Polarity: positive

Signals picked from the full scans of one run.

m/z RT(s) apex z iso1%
574.532 1033 1.1e2 - -
698.213 1033 1.0e2 - -
569.578 1033 7.1e1 - -
641.569 1033 7.1e1 - -
532.464 1033 7.0e1 - -
566.890 1033 6.6e1 - -
545.456 1033 5.0e1 - -
802.754 1033 4.2e1 - -
478.429 1033 3.4e1 - -
668.614 1033 7.9e1 - -
720.724 1033 6.2e1 - -
741.672 1033 3.3e1 - -
452.422 1033 3.2e1 - -
653.521 1033 2.8e1 - -
628.575 1034 1.1e2 - -
642.578 1034 9.5e1 - -
129.991 1034 4.3e1 - -
540.535 1034 1.1e2 - -
586.527 1034 7.9e1 - -
585.494 1034 5.2e1 - -
506.467 1034 5.2e1 - -
745.723 1034 3.7e1 - -
493.434 1034 3.0e1 - -
617.567 1035 1.1e2 - -
703.667 1035 6.4e1 - -
728.679 1035 6.2e1 - -
560.511 1035 1.1e2 - -
144.987 1035 1.0e2 - -
597.597 1035 1.0e2 - -
680.700 1035 9.2e1 - -
687.646 1035 8.5e1 - -
509.473 1035 6.1e1 - -
469.916 1035 4.0e1 - -
603.552 1036 1.0e2 - -
508.481 1036 7.8e1 - -
671.603 1036 7.4e1 - -
625.646 1036 4.6e1 - -
488.370 1036 3.8e1 - -
486.483 1036 3.3e1 - -
601.526 1036 9.1e1 - -
641.586 1036 7.5e1 - -
572.507 1036 6.9e1 - -
494.459 1036 6.0e1 - -
748.741 1036 4.8e1 - -
974.809 1036 2.6e1 - -
341.263 1036 2.2e1 - -
716.704 1037 7.7e1 - -
770.812 1037 7.3e1 - -
547.494 1037 6.6e1 - -
589.535 1037 9.5e1 - -
670.623 1037 9.1e1 - -
362.929 1037 8.9e1 - -
657.596 1037 8.2e1 - -
549.504 1037 7.7e1 - -
776.784 1037 2.7e1 - -
938.760 1037 2.4e1 - -
706.698 1038 8.8e1 - -
487.361 1038 8.0e1 - -
265.969 1038 7.7e1 - -
906.825 1038 4.2e1 - -
743.686 1038 4.1e1 - -
144.983 1038 9.9e1 - -
480.450 1038 5.2e1 - -
740.700 1038 4.4e1 - -
754.691 1038 3.6e1 - -
498.898 1039 7.5e1 - -
712.658 1039 6.5e1 - -
583.594 1039 6.4e1 - -
681.619 1039 5.2e1 - -
571.473 1039 5.2e1 - -
147.932 1039 3.6e1 - -
563.525 1039 9.5e1 - -
586.534 1039 8.4e1 - -
553.541 1039 7.9e1 - -
634.877 1039 7.1e1 - -
744.729 1039 3.9e1 - -
809.825 1039 2.5e1 - -
492.447 1040 5.0e1 - -
738.710 1040 4.1e1 - -
530.836 1040 2.4e1 - -
579.565 1040 1.1e2 - -
640.602 1040 9.9e1 - -
768.714 1040 3.5e1 - -
723.730 1040 2.5e1 - -
611.610 1041 8.1e1 - -
714.655 1041 7.4e1 - -
505.450 1041 4.8e1 - -
838.817 1041 4.7e1 - -
565.545 1041 1.1e2 - -
645.597 1041 1.1e2 - -
522.495 1041 9.7e1 - -
702.863 1041 6.6e1 - -
736.722 1041 5.5e1 - -
551.525 1042 9.2e1 - -
544.487 1042 5.0e1 - -
504.449 1042 4.4e1 - -
519.466 1042 4.3e1 - -
707.732 1042 4.2e1 - -
745.684 1042 3.9e1 - -
611.506 1042 3.6e1 - -
774.750 1042 2.7e1 - -
526.526 1043 1.0e2 - -
657.589 1043 8.0e1 - -
515.429 1043 4.7e1 - -
265.965 1043 9.2e1 - -
702.676 1043 8.8e1 - -
683.610 1043 5.3e1 - -
670.612 1044 9.3e1 - -
575.506 1044 9.0e1 - -
572.513 1044 8.3e1 - -
684.643 1044 8.0e1 - -
716.686 1044 8.0e1 - -
747.678 1044 4.7e1 - -
149.939 1044 2.7e1 - -
700.655 1044 1.1e2 - -
581.568 1044 1.1e2 - -
549.503 1044 8.1e1 - -
546.495 1044 7.9e1 - -
556.575 1044 7.0e1 - -
523.497 1044 6.7e1 - -
686.433 1044 5.6e1 - -
743.518 1044 2.7e1 - -
520.480 1045 7.3e1 - -
577.538 1045 1.1e2 - -
534.490 1045 1.0e2 - -
673.635 1045 9.1e1 - -
535.491 1045 7.4e1 - -
533.476 1045 6.6e1 - -
484.459 1045 4.0e1 - -
672.634 1046 1.1e2 - -
146.985 1046 4.6e1 - -
406.330 1046 4.4e1 - -
147.941 1046 3.2e1 - -
692.701 1046 9.6e1 - -
466.431 1046 2.6e1 - -
684.619 1047 9.8e1 - -
686.647 1047 9.6e1 - -
586.522 1047 9.4e1 - -
665.631 1047 7.8e1 - -
714.687 1047 7.4e1 - -
506.461 1047 6.1e1 - -
743.683 1047 4.0e1 - -
633.609 1047 1.1e2 - -
663.651 1047 9.1e1 - -
573.502 1047 8.3e1 - -
549.512 1047 7.8e1 - -
537.511 1047 7.7e1 - -
129.989 1047 4.4e1 - -
504.449 1047 3.9e1 - -
560.516 1048 1.0e2 - -
752.681 1048 2.7e1 - -
651.626 1048 1.1e2 - -
631.579 1048 9.5e1 - -
734.744 1048 7.4e1 - -
906.823 1048 4.6e1 - -
443.332 1049 4.9e1 - -
529.418 1049 2.7e1 - -
753.691 1049 2.2e1 - -
628.576 1049 1.1e2 - -
569.559 1049 7.4e1 - -
669.608 1049 6.6e1 - -
782.711 1049 2.4e1 - -
589.534 1050 9.5e1 - -
510.492 1050 8.8e1 - -
694.692 1050 7.3e1 - -
547.487 1050 7.0e1 - -
730.710 1050 6.7e1 - -
507.467 1050 5.8e1 - -
877.835 1050 2.8e1 - -
484.239 1050 1.8e1 - -
659.608 1050 1.1e2 - -
642.577 1050 9.4e1 - -
586.533 1050 8.2e1 - -
535.475 1050 6.1e1 - -
724.679 1050 6.1e1 - -
413.264 1050 6.0e1 - -
509.485 1050 5.2e1 - -
772.759 1050 3.0e1 - -
661.634 1051 1.1e2 - -
510.500 1051 9.3e1 - -
600.533 1051 9.1e1 - -
693.691 1051 5.0e1 - -
708.515 1051 2.9e1 - -
775.754 1051 1.9e1 - -
574.527 1051 1.1e2 - -
563.521 1051 9.4e1 - -
642.585 1051 9.2e1 - -
524.517 1052 1.1e2 - -
647.626 1052 1.0e2 - -
718.712 1052 7.1e1 - -
649.626 1052 1.1e2 - -
565.535 1052 9.1e1 - -
643.585 1052 7.6e1 - -
732.719 1052 6.9e1 - -
129.984 1052 3.6e1 - -
136.025 1052 3.2e1 - -
553.544 1053 9.1e1 - -
614.546 1053 8.7e1 - -
534.499 1053 8.7e1 - -
671.614 1053 8.5e1 - -
698.627 1053 5.7e1 - -
338.344 1053 5.5e1 - -
465.414 1053 2.6e1 - -
690.669 1053 1.1e2 - -
651.636 1053 1.1e2 - -
631.581 1053 1.0e2 - -
603.561 1053 1.0e2 - -
679.650 1053 9.5e1 - -
546.495 1053 8.1e1 - -
561.512 1053 7.3e1 - -
532.474 1053 6.6e1 - -
521.469 1053 5.6e1 - -
762.746 1053 5.0e1 - -
722.784 1053 3.4e1 - -
516.446 1053 2.9e1 - -
673.610 1054 8.5e1 - -
520.480 1054 8.3e1 - -
700.650 1054 8.0e1 - -
523.500 1054 5.9e1 - -
734.757 1054 5.6e1 - -
129.991 1054 3.6e1 - -
530.441 1054 3.6e1 - -
782.757 1054 2.5e1 - -
623.604 1055 1.0e2 - -
265.967 1055 1.0e2 - -
764.515 1055 2.2e1 - -
531.428 1055 5.2e1 - -
146.983 1056 9.8e1 - -
103.955 1056 4.2e1 - -
545.471 1056 4.8e1 - -
1149.765 1057 3.0e1 - -
593.569 1057 8.4e1 - -
589.528 1058 8.6e1 - -
469.922 1058 6.4e1 - -
1110.798 1059 1.1e2 - -
1178.773 1059 8.8e1 - -
1246.758 1059 8.5e1 - -
577.548 1059 7.9e1 - -
687.634 1059 6.1e1 - -
712.669 1059 5.2e1 - -
732.708 1059 6.1e1 - -
555.553 1059 4.7e1 - -
787.763 1059 2.4e1 - -
688.666 1060 9.8e1 - -
675.660 1060 7.4e1 - -
657.592 1060 7.4e1 - -
720.711 1060 6.5e1 - -
512.508 1060 5.9e1 - -
870.798 1060 3.9e1 - -
420.891 1060 2.9e1 - -
569.463 1060 2.9e1 - -
854.825 1060 2.8e1 - -
617.554 1060 9.0e1 - -
677.640 1060 8.4e1 - -
877.847 1060 5.1e1 - -
647.611 1061 9.4e1 - -
605.903 1061 5.2e1 - -
728.685 1061 5.7e1 - -
517.425 1062 4.5e1 - -
772.740 1062 4.1e1 - -
755.662 1062 3.9e1 - -
1586.663 1062 2.5e1 - -
644.603 1062 1.1e2 - -
672.634 1062 1.1e2 - -
700.645 1062 7.9e1 - -
734.748 1062 7.8e1 - -
741.878 1062 5.5e1 - -
406.323 1062 4.1e1 - -
631.576 1063 1.1e2 - -
535.479 1063 5.5e1 - -
617.564 1064 1.1e2 - -
522.498 1064 1.0e2 - -
704.689 1064 9.1e1 1 65
653.624 1064 8.1e1 - -
537.915 1064 4.6e1 - -
754.719 1064 4.3e1 - -
753.687 1064 2.9e1 - -
661.630 1064 1.1e2 - -
642.581 1064 9.5e1 - -
677.660 1064 9.2e1 - -
760.771 1064 4.9e1 - -
730.692 1065 7.1e1 - -
579.558 1065 1.1e2 - -
617.573 1065 1.1e2 - -
523.488 1065 7.0e1 - -
742.710 1065 4.2e1 - -
575.522 1066 9.0e1 - -
560.498 1066 7.7e1 - -
714.680 1066 7.1e1 - -
510.489 1066 7.0e1 - -
559.495 1066 6.4e1 - -
482.461 1066 3.8e1 - -
518.450 1066 3.8e1 - -
540.541 1066 1.1e2 - -
595.581 1066 1.1e2 - -
563.519 1066 1.1e2 - -
581.575 1066 9.7e1 - -
643.578 1066 9.0e1 - -
684.634 1066 8.7e1 - -
551.517 1066 8.4e1 - -
534.486 1066 7.8e1 - -
539.521 1066 7.8e1 - -
561.498 1066 7.3e1 - -
572.513 1066 6.3e1 - -
130.085 1066 2.8e1 - -
700.672 1067 6.6e1 - -
614.549 1067 9.5e1 - -
106.087 1069 1.1e2 - -
103.507 1069 7.7e1 - -
107.964 1069 5.8e1 - -
117.956 1069 6.7e1 - -
223.997 1070 1.0e2 - -
275.892 1070 1.0e2 - -
163.991 1071 4.3e1 - -
230.886 1071 3.7e1 - -
138.994 1071 5.1e1 - -
447.235 1071 1.8e1 - -
131.980 1072 1.8e1 - -
304.884 1073 6.0e1 - -
110.521 1073 5.6e1 - -
133.930 1074 1.0e2 - -
103.966 1074 8.6e0 - -
156.972 1075 5.5e1 - -
273.892 1075 2.6e1 - -
100.009 1075 1.1e1 - -
283.844 1075 7.1e0 - -
499.679 1075 1.7e1 - -
108.965 1075 1.6e1 - -
599.639 1075 9.7e0 - -
171.999 1076 9.0e1 - -
169.980 1076 8.0e1 - -
241.888 1076 5.5e1 - -
184.987 1076 4.7e1 - -
126.963 1076 4.0e1 - -
361.805 1076 3.0e1 - -
140.954 1076 2.5e1 - -
142.966 1076 1.1e2 - -
304.893 1076 6.8e1 - -
480.718 1076 5.3e1 - -
138.991 1076 3.6e1 - -
597.649 1076 2.3e1 - -
363.787 1077 1.0e2 - -
159.969 1077 9.3e1 - -
259.884 1077 7.1e1 - -
145.938 1077 4.7e1 - -
218.867 1077 2.0e1 - -
581.644 1077 1.5e1 - -
172.979 1078 3.4e1 - -
422.776 1078 1.6e1 - -
146.975 1078 3.3e1 - -
165.986 1078 1.7e1 - -
136.463 1078 1.6e1 - -
643.615 1079 7.1e0 - -
338.850 1079 5.9e1 - -
112.016 1079 4.5e1 - -
572.702 1079 1.8e1 - -
143.964 1080 4.8e1 - -
144.986 1080 4.6e1 - -
456.769 1080 2.2e1 - -
591.677 1080 1.4e1 - -
408.786 1080 5.5e1 - -
410.784 1080 5.0e1 - -
134.476 1080 2.5e1 - -
131.964 1080 2.4e1 - -
133.973 1080 1.9e1 - -
305.872 1081 7.3e1 - -
310.851 1081 6.3e1 - -
115.968 1081 5.1e1 - -
143.961 1081 4.9e1 - -
259.888 1081 4.3e1 - -
503.750 1081 2.9e1 - -
145.977 1081 2.3e1 - -
111.518 1081 1.5e1 - -
193.926 1081 1.1e2 - -
126.971 1081 3.1e1 - -
416.736 1081 2.8e1 - -
144.933 1081 1.0e1 - -
293.846 1082 8.1e1 - -
159.972 1082 7.9e1 - -
125.472 1082 2.5e1 - -
458.735 1082 1.0e1 - -
210.925 1082 4.6e1 - -
140.957 1082 2.3e1 - -
185.965 1083 6.9e1 - -
147.968 1083 7.0e1 - -
420.773 1083 1.2e1 - -
310.853 1084 5.2e1 - -
530.686 1084 1.7e1 - -
127.973 1084 8.1e0 - -
142.962 1085 8.0e1 - -
153.949 1085 2.1e1 - -
494.784 1085 1.4e1 - -
117.933 1085 1.2e1 - -
157.994 1085 6.9e0 - -
203.393 1085 1.2e1 - -
122.965 1085 1.1e1 - -
165.450 1086 4.1e1 - -
339.827 1086 1.8e1 - -
293.839 1087 5.2e1 - -
112.957 1087 3.4e1 - -
